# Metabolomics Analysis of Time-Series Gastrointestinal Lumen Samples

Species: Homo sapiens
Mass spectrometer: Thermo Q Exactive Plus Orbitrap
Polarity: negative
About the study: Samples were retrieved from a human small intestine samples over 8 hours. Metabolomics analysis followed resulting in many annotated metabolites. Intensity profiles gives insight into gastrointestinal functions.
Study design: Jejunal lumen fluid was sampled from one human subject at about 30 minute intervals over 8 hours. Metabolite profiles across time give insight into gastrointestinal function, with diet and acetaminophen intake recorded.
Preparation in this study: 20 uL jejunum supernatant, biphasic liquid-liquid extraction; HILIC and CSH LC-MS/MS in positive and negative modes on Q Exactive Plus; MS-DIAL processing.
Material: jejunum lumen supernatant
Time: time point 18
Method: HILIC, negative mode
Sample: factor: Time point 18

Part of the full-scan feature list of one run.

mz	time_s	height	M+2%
227.0800	581	1.3e5	-
87.0072	581	1.1e5	-
203.0352	581	8.8e4	-
222.0485	581	8.0e4	-
275.0989	583	6.5e5	-
260.0880	583	1.3e5	-
320.1089	583	1.2e5	-
305.1093	583	1.1e5	-
75.0072	583	1.1e5	-
177.0390	583	9.9e4	-
374.1306	583	1.6e5	-
133.0936	583	4.7e5	-
258.0375	583	3.6e5	-
201.0813	583	9.8e4	-
524.2209	583	8.0e4	-
320.0276	583	7.4e4	-
135.0284	584	1.8e5	-
192.0581	584	7.5e4	-
244.1405	584	9.7e4	-
308.0978	584	3.6e5	-
134.0412	584	2.5e5	-
61.9868	584	1.2e5	-
404.1411	584	8.7e4	-
478.1781	585	1.7e5	-
255.1089	585	1.6e5	-
112.9840	585	5.7e5	-
116.9269	586	1.6e5	-
61.9868	586	1.2e5	-
132.8663	586	2.0e5	-
278.0984	586	1.6e5	-
216.1342	587	1.3e5	-
241.0932	587	1.0e5	-
617.1532	587	1.5e5	-
113.0228	587	9.8e4	-
639.2174	588	1.6e5	10
347.1197	588	7.6e4	-
632.2029	588	6.5e5	6
374.1305	588	9.4e4	-
101.0228	589	1.1e5	-
87.0072	589	8.1e4	-
113.0228	589	1.3e5	-
246.1449	589	1.9e5	-
566.1558	589	1.6e5	7
116.9269	590	9.9e4	-
341.1077	590	1.8e5	4
90.9319	590	1.2e5	-
387.1133	591	4.6e5	-
146.9218	591	2.7e5	42
90.9320	591	1.4e5	-
194.9230	591	9.0e4	-
192.9275	591	2.3e5	-
102.9319	591	9.1e4	-
268.1043	591	7.5e4	-
101.0228	592	9.2e4	-
377.0844	592	4.9e5	-
463.1782	592	1.9e5	-
379.0811	592	1.5e5	-
105.0177	592	7.5e4	-
96.9680	592	1.3e5	-
112.9840	593	6.2e5	-
202.1184	594	1.2e5	-
61.9868	594	1.1e5	-
241.0932	594	7.5e4	-
96.9680	594	1.4e5	-
87.0072	594	8.0e4	-
135.0283	594	1.0e5	-
105.0177	594	9.4e4	-
101.0228	595	9.5e4	-
116.0238	595	8.6e4	-
83.2641	595	1.3e5	-
401.0453	595	2.2e5	3
274.1400	595	1.1e5	-
78.9574	595	7.6e4	-
632.2029	596	2.0e5	7
75.0072	597	9.7e4	-
539.1370	597	5.6e5	-
101.0228	597	8.9e4	-
232.1292	598	1.9e5	-
102.9552	598	8.2e4	-
132.8663	599	2.6e5	-
134.8635	599	1.9e5	-
159.0921	599	1.9e5	-
96.9680	599	1.5e5	-
87.0072	599	8.0e4	-
96.9585	599	7.9e4	-
116.9269	599	1.5e5	-
105.0177	599	1.1e5	-
61.9868	599	1.2e5	-
259.1403	600	7.7e4	-
260.1243	600	1.0e5	-
102.9552	600	9.0e4	-
96.9585	601	1.3e5	-
192.0581	601	8.4e4	-
243.0407	602	4.5e5	9
265.0228	602	8.7e4	-
102.9552	602	7.5e4	-
239.0156	602	3.4e5	8
135.0283	602	1.7e5	-
160.8405	602	1.6e5	-
162.8376	602	1.5e5	28
165.0390	602	8.6e4	-
421.0744	602	7.3e4	-
186.9282	603	7.7e4	-
336.8576	604	2.8e5	-
196.9298	604	1.3e5	-
195.9256	604	1.2e5	-
218.9040	604	1.2e5	-
314.8758	604	7.4e4	-
456.8066	604	7.1e4	-
237.8870	604	3.4e5	-
187.9405	604	2.8e5	-
132.8663	604	2.2e5	-
289.0226	604	9.7e4	-
196.8838	604	9.1e4	-
232.9305	604	8.9e4	-
176.9155	604	8.7e4	-
406.0648	605	4.0e5	-
191.0184	605	2.6e5	-
164.9460	605	8.7e4	-
136.8616	605	7.8e4	-
135.0475	605	4.5e5	-
174.9360	605	2.0e5	-
439.0748	605	1.2e5	-
160.8405	605	2.8e5	-
162.8376	605	2.8e5	-
164.9335	605	1.6e5	9
114.9868	605	1.4e5	-
170.8318	605	1.3e5	-
164.8346	605	1.0e5	-
232.9213	605	8.9e4	-
168.8348	605	8.7e4	-
170.8693	606	2.3e5	-
126.8794	606	2.0e5	-
116.9269	606	1.8e5	-
172.8665	606	1.6e5	-
128.8765	606	1.2e5	-
278.9144	606	1.0e5	-
132.9796	606	2.4e5	-
115.9879	607	2.9e5	-
502.9163	607	2.2e5	23
70.9972	607	1.7e5	-
68.2391	607	1.1e5	-
388.9352	607	4.5e5	14
500.9182	607	3.6e5	-
501.9195	607	2.2e5	-
276.9528	607	1.8e5	-
86.9922	607	1.2e5	-
155.9773	607	1.2e5	-
101.0228	607	9.6e4	-
387.9392	607	4.8e5	-
129.9348	607	1.3e5	-
75.0072	607	8.6e4	-
244.9629	607	1.4e5	-
235.9250	607	1.1e5	-
289.9482	607	9.5e4	-
131.9828	608	3.2e5	-
100.9320	608	1.2e5	-
102.9871	608	1.2e5	-
266.9239	608	1.1e5	-
150.9454	608	1.1e5	-
115.9191	608	8.1e4	-
173.9247	608	1.4e5	-
304.9077	608	1.4e5	-
96.9585	609	3.7e5	-
158.9418	609	1.0e5	-
75.0072	609	8.1e4	-
206.9714	609	8.1e4	-
148.9482	609	2.1e5	-
89.0228	610	3.1e5	-
294.8788	610	1.2e5	-
322.9402	610	2.0e5	-
340.9451	610	7.9e4	-
96.9585	610	2.6e5	-
128.8765	611	2.0e5	-
246.9587	611	1.7e5	26
96.9585	612	2.3e5	-
146.9371	612	1.6e5	-
226.9649	613	3.4e5	-
126.8794	613	2.8e5	-
172.8665	613	2.3e5	-
132.8663	613	2.2e5	-
170.8694	613	3.5e5	-
126.8794	613	2.8e5	-
128.8765	613	1.8e5	-
162.8376	614	4.7e5	-
102.9552	614	9.3e4	-
96.9585	614	2.0e5	-
126.8794	615	2.4e5	-
61.9868	616	9.8e4	-
112.9840	617	5.7e5	-
162.8376	617	5.5e5	-
75.0072	617	7.6e4	-
160.9746	617	2.6e5	-
162.8376	618	4.9e5	-
377.0845	618	2.0e5	29
469.2025	618	1.9e5	5
146.9371	618	1.8e5	-
89.0229	619	3.2e5	-
96.9585	619	1.7e5	-
160.8405	620	5.8e5	-
162.8376	620	5.5e5	-
170.8318	620	2.7e5	55
164.8347	620	1.8e5	-
146.9371	620	2.0e5	-
168.8348	621	1.7e5	-
102.9472	621	7.8e4	-
146.9371	621	2.1e5	4
162.8376	622	4.7e5	-
192.0582	622	7.4e4	-
112.9841	622	6.5e5	-
61.9868	622	9.7e4	-
132.8663	623	3.5e5	-
134.8636	623	2.5e5	-
135.0475	623	1.7e5	-
195.0497	623	1.6e5	-
96.9585	623	1.4e5	-
96.9680	623	9.7e4	-
136.8616	623	9.2e4	-
102.9553	623	1.5e5	-
146.9597	623	8.2e4	-
126.8794	623	3.2e5	-
288.9356	624	2.6e5	13
128.8764	624	2.0e5	-
134.8736	624	7.9e4	-
759.7654	625	7.7e4	-
86.9748	625	9.6e4	-
174.3180	625	9.5e4	-
175.5944	625	8.2e4	-
308.9059	626	3.9e5	-
694.7864	626	2.4e5	-
118.9647	626	2.3e5	-
182.9444	626	1.5e5	-
235.9251	626	1.1e5	-
75.0072	626	9.0e4	-
130.9644	626	4.5e5	-
438.8631	626	1.2e5	-
173.9250	626	1.2e5	-
129.9348	626	1.1e5	-
76.2279	626	9.8e4	-
177.9505	626	9.3e4	-
629.8074	626	2.6e5	-
824.7447	626	1.6e5	-
225.8961	626	9.3e4	-
150.9525	626	8.0e4	-
566.8259	626	8.2e4	-
98.9052	627	1.2e5	-
499.8495	628	1.3e5	-
565.8311	628	9.8e4	-
174.9963	628	3.7e5	-
174.9141	628	3.3e5	-
146.9371	628	2.6e5	-
116.0238	629	7.8e4	-
126.8794	629	2.0e5	-
174.9993	630	1.8e5	-
136.9082	631	2.1e5	-
632.8159	631	1.0e5	-
161.0441	632	2.0e5	-
75.0072	632	8.9e4	-
126.8794	632	3.4e5	-
128.8764	632	2.1e5	-
102.9472	632	1.6e5	-
132.8663	633	2.9e5	-
89.0228	633	3.0e5	-
135.0474	633	8.6e4	-
126.8794	634	3.8e5	-
128.8765	635	2.2e5	-
174.9134	635	1.4e5	-
146.9371	635	3.5e5	-
136.9082	635	2.3e5	-
132.8663	635	3.5e5	-
158.9771	635	2.0e5	-
136.8706	635	1.5e5	-
134.8736	635	1.2e5	-
180.8606	635	7.8e4	-
135.0475	635	7.1e4	-
502.8581	635	1.8e5	-
294.8844	636	9.6e4	-
92.9184	636	8.8e4	-
146.9371	636	3.6e5	-
102.9472	636	1.4e5	-
146.9371	637	3.5e5	-
162.8376	637	3.1e5	-
101.0228	638	8.2e4	-
75.0072	638	8.0e4	-
136.9082	640	2.6e5	-
136.8706	640	1.3e5	-
134.8736	640	1.2e5	-
450.8430	640	1.2e5	13
138.9053	640	8.4e4	-
92.9184	640	8.4e4	-
372.9003	641	2.3e5	-
112.9840	641	4.2e5	-
89.0228	642	2.8e5	-
162.8376	642	5.1e5	-
128.8765	642	3.2e5	-
146.9371	643	4.3e5	-
182.8953	643	1.2e5	-
75.0072	643	7.5e4	-
146.9371	644	4.5e5	-
102.9472	644	1.7e5	-
172.8665	645	3.6e5	-
320.8853	645	2.8e5	-
136.9082	645	2.3e5	-
136.8706	645	1.2e5	-
310.8567	645	7.1e4	-
170.8694	646	5.7e5	-
89.0228	646	3.1e5	-
75.0072	646	7.7e4	-
126.8794	647	5.3e5	-
146.9371	647	4.6e5	-
180.8983	647	3.3e5	-
75.0072	648	7.2e4	-
146.9596	648	2.8e5	-
146.9371	648	4.4e5	-
242.9426	648	2.6e5	-
96.9680	648	7.5e4	-
126.8794	650	4.5e5	-
134.8736	650	7.7e4	-
128.8765	650	2.8e5	-
136.9083	650	2.1e5	-
89.0229	651	2.9e5	-
135.0475	652	7.2e4	-
136.9083	653	2.0e5	-
102.9552	653	8.2e4	-
162.8376	653	6.3e5	-
146.9371	654	5.0e5	-
146.9597	654	2.2e5	-
191.0548	654	3.2e5	-
89.0228	654	2.9e5	-
162.8376	655	5.8e5	-
102.9553	655	8.3e4	-
146.9371	656	5.1e5	-
89.0229	656	3.0e5	-
136.9082	657	1.9e5	-
102.9472	658	1.9e5	-
162.8376	659	6.2e5	-
146.9371	659	5.4e5	-
126.8794	659	4.0e5	-
136.8706	659	7.8e4	-
75.0072	660	7.4e4	-
146.9596	661	1.9e5	-
126.8794	661	3.9e5	-
195.0498	661	1.2e5	-
96.9680	662	8.6e4	-
146.9371	662	6.0e5	-
101.0228	662	7.5e4	-
102.9472	662	2.1e5	-
75.0072	662	7.4e4	-
102.9472	664	2.0e5	-
102.9472	665	2.0e5	-
146.9371	667	5.0e5	-
89.0229	667	2.9e5	-
128.8765	668	2.4e5	-
136.9083	668	1.6e5	-
126.8794	668	3.8e5	-
75.0072	668	8.0e4	-
102.9552	669	8.8e4	-
101.0228	669	8.0e4	-
102.9472	669	2.0e5	-
128.8765	670	2.5e5	-
146.9371	670	5.3e5	-
102.9552	671	9.3e4	-
75.0072	671	7.3e4	-
126.8794	672	4.2e5	-
102.9472	672	2.2e5	-
96.9680	674	9.1e4	-
146.9371	674	5.8e5	-
172.8288	674	1.4e5	-
75.0072	674	7.4e4	-
126.8794	675	3.8e5	-
170.8319	675	2.5e5	-
96.9680	675	8.5e4	-
146.9371	677	5.8e5	-
132.8663	678	5.1e5	-
102.9552	678	8.5e4	-
126.8794	679	3.8e5	-
136.9083	680	1.5e5	-
146.9371	680	6.0e5	-
126.8795	682	3.7e5	-
168.8349	682	1.7e5	-
164.8347	682	3.1e5	-
101.0229	682	8.0e4	-
75.0072	682	7.8e4	-
102.9553	682	8.3e4	-
146.9371	685	6.1e5	-
132.8663	685	5.1e5	-
102.9472	685	2.5e5	-
126.8795	685	4.1e5	-
128.8765	685	2.5e5	-
152.9771	685	1.4e5	-
102.9553	685	8.2e4	-
136.9083	687	1.5e5	-
161.0441	687	1.7e5	-
152.9771	687	1.5e5	-
146.9371	689	6.4e5	-
136.9083	689	1.5e5	-
146.9371	690	6.4e5	-
96.9681	690	9.9e4	-
136.9083	691	1.5e5	-
128.8765	692	2.3e5	-
